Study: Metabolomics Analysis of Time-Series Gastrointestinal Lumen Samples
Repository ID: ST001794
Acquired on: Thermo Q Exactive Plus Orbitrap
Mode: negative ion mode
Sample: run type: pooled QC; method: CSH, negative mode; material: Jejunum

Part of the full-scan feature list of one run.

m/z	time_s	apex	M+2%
114.3287	191	4.0e5	-
156.0109	191	8.3e5	-
212.0892	191	5.7e5	-
293.1749	191	8.8e5	-
214.0790	191	8.6e5	-
319.2394	191	5.9e5	-
671.5191	192	1.1e6	-
157.0854	192	1.9e5	-
383.2420	192	8.5e5	-
729.6225	192	6.5e5	-
341.2214	192	4.7e5	-
347.2754	192	2.7e5	-
421.2975	193	9.5e5	-
725.5727	193	6.8e5	-
728.5447	193	4.6e5	-
687.5762	193	3.8e5	-
135.0342	194	2.5e5	-
137.0258	194	3.3e5	-
734.5014	194	2.5e5	-
784.5171	194	4.3e5	-
469.2641	195	3.6e5	-
254.9599	195	2.7e5	-
142.0186	195	2.6e5	-
762.5327	195	7.9e5	-
414.8860	195	1.6e5	-
287.9103	195	1.1e5	-
465.2970	195	1.1e5	-
295.2630	196	3.5e5	-
470.2669	196	2.0e5	-
212.0516	196	2.0e5	-
235.9724	196	1.4e5	-
619.5654	197	3.4e5	-
419.3181	197	2.9e5	-
755.6403	197	1.9e5	-
310.2734	197	1.7e5	-
393.2613	197	1.6e5	-
213.1329	197	1.3e5	-
373.3132	197	1.3e5	-
212.0582	197	5.5e5	-
473.2844	197	5.1e5	-
734.5347	197	4.5e5	-
494.3290	197	3.2e5	-
409.2574	197	3.0e5	-
332.2693	197	2.1e5	-
345.2557	197	1.9e5	-
355.2843	197	1.8e5	-
684.5200	197	1.8e5	-
713.5921	197	1.4e5	-
156.9957	197	1.3e5	-
279.2318	198	2.5e5	-
415.3054	198	2.1e5	-
297.2789	198	2.1e5	-
710.5347	198	7.5e5	-
712.5498	198	4.4e5	-
443.3363	198	3.6e5	-
445.3526	198	1.9e5	-
404.3083	199	2.4e5	-
832.5389	199	1.6e5	-
213.0221	199	1.5e5	-
434.8601	199	1.1e5	-
292.8904	199	3.2e5	-
374.8933	199	1.7e5	-
212.9262	200	2.8e5	-
211.2262	200	1.8e5	-
116.9708	200	1.7e5	-
496.8891	200	1.1e5	-
736.4906	201	5.9e5	17
215.0033	201	4.9e5	-
155.9454	201	2.6e5	-
209.9332	201	1.3e5	-
213.1322	201	1.2e5	-
202.9860	201	1.9e5	-
220.0189	201	1.6e5	-
276.9418	201	1.2e5	-
287.9104	202	1.1e5	-
443.3362	202	4.4e5	-
212.0512	202	1.8e5	-
792.5374	202	1.6e5	-
212.1325	203	1.1e6	-
142.0186	203	3.2e5	-
419.2921	203	2.2e5	-
158.9739	203	1.0e6	-
297.2788	203	6.7e5	-
414.8859	203	2.0e5	-
364.8878	203	1.3e5	-
469.2099	203	1.2e5	-
126.9996	204	5.4e5	-
335.2944	204	2.5e5	-
137.0258	204	2.3e5	-
166.0314	204	1.9e5	-
118.0282	204	1.4e5	-
292.9449	204	1.7e5	-
409.2435	204	1.7e5	-
213.1319	204	1.2e5	-
233.9230	205	2.4e5	-
211.2256	205	1.7e5	-
389.2894	205	1.3e5	-
446.2221	205	1.1e5	-
383.3517	205	4.9e5	-
135.0341	205	2.1e5	-
766.4779	205	1.8e5	-
213.0888	205	1.2e5	-
344.9289	205	1.1e5	-
212.1331	206	9.6e5	-
212.1268	206	8.4e5	-
286.9109	206	6.3e5	-
137.0259	206	2.8e5	-
711.5392	206	1.9e5	-
736.5178	207	3.9e5	-
174.9522	207	1.0e6	-
421.3077	207	4.5e5	-
423.3050	207	1.2e5	-
431.3362	208	2.2e5	-
569.4041	208	1.7e5	-
742.5072	208	1.5e5	-
212.0142	208	1.0e6	-
212.0516	209	2.1e5	-
379.2817	209	2.0e5	-
507.3748	209	1.5e5	-
381.0078	209	1.2e5	-
395.2615	209	1.1e5	-
393.2665	209	1.1e5	-
212.0925	209	4.0e5	-
396.9294	209	2.5e5	-
378.2744	209	2.3e5	-
135.0342	209	2.0e5	-
381.3361	209	1.9e5	-
449.3109	210	3.1e5	-
370.8674	210	1.6e5	-
492.3603	210	1.6e5	-
156.9958	210	1.1e5	-
158.9739	210	1.1e6	-
213.0219	210	1.5e5	-
352.9279	210	1.4e5	-
291.0065	210	1.2e5	-
232.9782	211	3.3e5	-
156.9418	211	3.0e5	-
686.5349	211	2.4e5	-
736.5177	211	9.5e5	17
288.9077	211	4.0e5	-
218.0052	211	1.6e5	-
474.8521	211	1.2e5	-
465.3254	211	1.2e5	-
137.0259	212	2.1e5	-
297.9964	212	1.3e5	-
694.4647	213	3.6e5	-
213.1341	213	1.5e5	-
407.2923	213	2.4e5	-
370.2426	213	2.2e5	-
211.2262	213	2.0e5	-
175.9517	213	1.7e5	-
431.3361	214	7.6e5	-
768.5221	214	2.5e5	-
483.3258	214	2.5e5	-
135.0343	214	2.1e5	-
769.5253	214	2.0e5	-
409.2893	214	1.7e5	-
208.9335	214	1.1e6	-
445.2200	214	4.0e5	-
397.3306	214	2.5e5	-
394.2615	214	2.0e5	-
794.5534	214	1.4e5	-
508.3476	214	1.4e5	-
210.9302	215	5.8e5	-
323.2942	215	4.0e5	-
820.5095	215	2.7e5	-
121.0279	215	1.4e5	-
712.4911	215	4.1e5	-
447.2169	215	2.0e5	-
648.3689	215	1.3e5	-
246.9801	215	1.1e5	-
686.5347	216	6.6e5	-
536.3699	216	1.1e5	-
310.9010	218	2.8e5	-
137.0259	218	2.6e5	-
393.2829	218	2.3e5	-
220.0189	218	1.6e5	-
298.1290	218	1.3e5	-
268.9004	218	1.3e5	-
213.0888	218	1.1e5	-
794.5537	219	4.3e5	-
812.5181	219	3.9e5	-
339.3257	219	3.3e5	-
212.0992	219	1.7e5	-
770.5091	219	1.3e5	-
137.0259	219	2.3e5	-
655.4199	219	1.6e5	-
583.3751	220	1.7e5	-
573.4139	220	1.3e5	-
159.9741	220	1.9e5	-
619.4193	220	1.9e5	-
212.0478	220	1.8e5	-
284.9894	222	1.2e5	-
744.5227	222	1.0e6	16
305.0220	222	2.1e5	-
347.2942	222	1.4e5	-
373.0091	222	1.2e5	-
796.5227	223	1.1e5	-
336.9629	223	1.2e5	-
139.0054	224	4.6e5	-
116.9709	224	1.8e5	-
508.3473	224	1.6e5	-
481.3289	224	7.6e5	-
396.3469	224	5.9e5	-
372.3026	224	3.7e5	-
439.2820	224	3.4e5	44
459.3254	224	3.1e5	-
769.5003	224	2.0e5	-
492.3606	224	1.4e5	-
409.2886	224	1.4e5	-
557.4553	225	1.4e5	-
373.3108	225	2.5e5	-
357.2996	226	3.2e5	-
211.2259	226	2.1e5	-
461.2846	226	2.1e5	-
213.1321	226	1.6e5	-
449.3284	226	1.6e5	-
563.2359	226	1.4e5	-
304.2113	226	1.3e5	-
643.5683	226	8.3e5	-
475.2999	226	7.7e5	-
623.5969	226	6.9e5	-
379.2815	226	6.7e5	-
369.2526	226	6.6e5	35
645.5785	226	5.9e5	-
496.3447	226	4.7e5	-
411.2726	226	4.0e5	-
757.6540	226	4.0e5	-
347.2710	226	2.5e5	-
395.2757	226	2.2e5	-
715.6079	226	2.0e5	-
469.2827	226	1.4e5	-
215.0086	227	1.2e5	-
791.5301	228	2.4e5	-
212.0992	228	1.7e5	-
213.0201	228	1.6e5	-
370.8672	229	1.3e5	-
446.2226	229	1.1e5	-
445.3521	229	3.7e5	-
212.0548	229	3.5e5	-
135.0343	229	2.3e5	-
137.0259	230	2.4e5	-
143.0196	230	1.2e5	-
176.9478	230	3.7e5	-
561.4147	231	1.8e5	-
268.9003	231	1.4e5	-
624.4099	231	1.3e5	-
607.4200	231	2.3e5	-
403.3054	232	2.2e5	-
197.0473	232	1.6e5	-
332.2694	232	1.6e5	-
336.9630	232	1.4e5	-
446.3545	232	1.1e5	-
491.3578	232	8.7e5	-
433.3338	232	8.2e5	-
293.1748	232	6.6e5	-
449.3109	232	6.4e5	-
212.0212	232	5.7e5	-
419.3184	232	4.8e5	-
393.2833	232	2.6e5	-
298.1291	232	2.5e5	-
297.1518	232	1.5e5	-
227.2005	232	1.5e5	-
213.1326	232	1.4e5	-
235.9724	232	1.4e5	-
269.0877	232	1.3e5	-
265.1469	232	1.2e5	-
286.1104	232	1.2e5	-
344.1345	232	1.2e5	-
364.8879	232	1.2e5	-
126.9996	233	7.2e5	-
358.1500	233	6.3e5	-
244.0635	233	4.6e5	-
143.1061	233	3.0e5	-
166.0314	233	2.7e5	-
304.2093	233	1.9e5	-
316.1031	233	1.8e5	-
199.1692	233	1.5e5	-
171.1376	233	1.4e5	-
672.4140	233	1.3e5	-
230.0479	233	1.1e5	-
139.0054	233	3.8e5	-
234.9196	233	3.7e5	-
256.0821	233	1.5e5	-
196.0237	233	1.2e5	-
173.9560	233	3.7e5	-
137.0259	233	2.5e5	-
297.9966	233	1.4e5	-
633.4354	234	5.7e5	-
612.3918	234	2.3e5	-
175.9517	234	1.8e5	-
212.0482	234	1.9e5	-
212.1273	235	1.0e6	-
764.5501	235	2.0e5	-
116.9708	236	2.1e5	-
363.3262	236	1.3e5	-
796.5243	237	3.7e5	-
135.0342	237	2.1e5	-
358.9449	239	1.6e5	-
913.5816	239	4.4e5	-
325.3102	239	2.0e5	-
771.5166	239	1.8e5	-
915.5970	239	1.1e6	29
211.2261	239	1.9e5	-
951.5736	240	9.5e5	42
276.9419	240	1.3e5	-
720.5228	240	2.4e5	-
745.5011	241	4.6e5	-
599.4068	241	2.2e5	-
212.0959	241	2.1e5	-
196.0237	241	1.1e5	-
212.1327	242	1.1e6	-
714.5662	242	1.2e5	-
767.5295	243	2.9e5	-
403.3054	243	1.8e5	-
442.3964	243	1.7e5	-
265.1469	243	1.2e5	-
660.4460	243	1.1e5	-
426.9319	243	1.1e5	-
638.4256	243	7.2e5	-
575.4299	243	6.9e5	-
378.2745	243	2.1e5	-
649.4303	243	2.0e5	-
152.8516	243	1.6e5	-
651.4453	243	1.3e5	-
440.9476	243	1.2e5	-
618.4353	243	1.1e5	-
491.3577	243	6.4e5	-
396.9294	243	2.4e5	-
394.2615	243	1.8e5	-
387.0250	243	1.3e5	-
299.0051	244	2.3e5	-
386.3415	244	1.6e5	-
316.1030	244	1.3e5	-
212.1271	244	8.5e5	-
212.0992	244	1.8e5	-
201.0242	244	1.6e5	-
381.0079	244	1.4e5	-
450.3130	244	1.3e5	-
139.0054	245	3.7e5	-
690.5060	245	2.8e5	-
421.2976	245	2.1e5	-
393.2945	245	1.9e5	-
284.9895	245	1.4e5	-
407.3131	245	1.9e5	-
199.1692	246	1.3e5	-
833.5169	246	4.0e5	-
793.5459	246	1.6e5	-
116.9269	246	1.3e5	-
226.0896	246	1.1e5	-
137.0259	247	2.2e5	-
212.0201	247	9.7e5	-
351.3257	247	4.5e5	-
447.2169	247	1.4e5	-
418.9117	248	1.6e5	-
212.9263	248	2.6e5	-
213.0221	249	1.3e5	-
212.1274	250	1.0e6	-
126.9996	250	7.0e5	-
135.0343	250	2.0e5	-
118.0282	250	1.5e5	-
157.0854	250	1.3e5	-
213.0888	250	1.1e5	-
742.5377	251	3.8e5	-
696.5558	251	2.4e5	-
212.0515	251	2.0e5	-
212.1000	251	2.0e5	-
722.4957	251	1.2e5	-
146.9643	251	1.1e5	-
867.9612	252	1.2e5	-
767.5302	252	1.2e5	-
828.5607	253	7.0e5	8
137.0258	253	1.6e5	-
743.5413	253	1.9e5	-
486.8983	254	1.1e5	-
375.3254	255	7.0e5	-
637.4667	255	3.4e5	-
411.3021	255	2.3e5	-
613.4223	255	7.4e5	27
822.5389	255	1.5e5	-
212.0960	255	2.0e5	-
116.9708	255	1.8e5	-
312.8971	255	1.1e5	-
212.0203	256	9.9e5	-
212.1331	256	9.4e5	-
212.1270	257	9.1e5	-
336.9086	257	1.7e5	-
648.3693	257	1.4e5	-
721.5010	258	1.6e5	-
213.1357	258	1.5e5	-
496.8884	258	1.3e5	-
156.9959	258	1.1e5	-
464.3288	258	8.4e5	-
449.3108	258	7.6e5	-
439.2820	258	5.3e5	43
508.3477	258	2.5e5	-
465.3241	258	2.0e5	-
298.1289	258	1.8e5	-
316.1029	258	1.6e5	-
269.2478	258	1.4e5	-
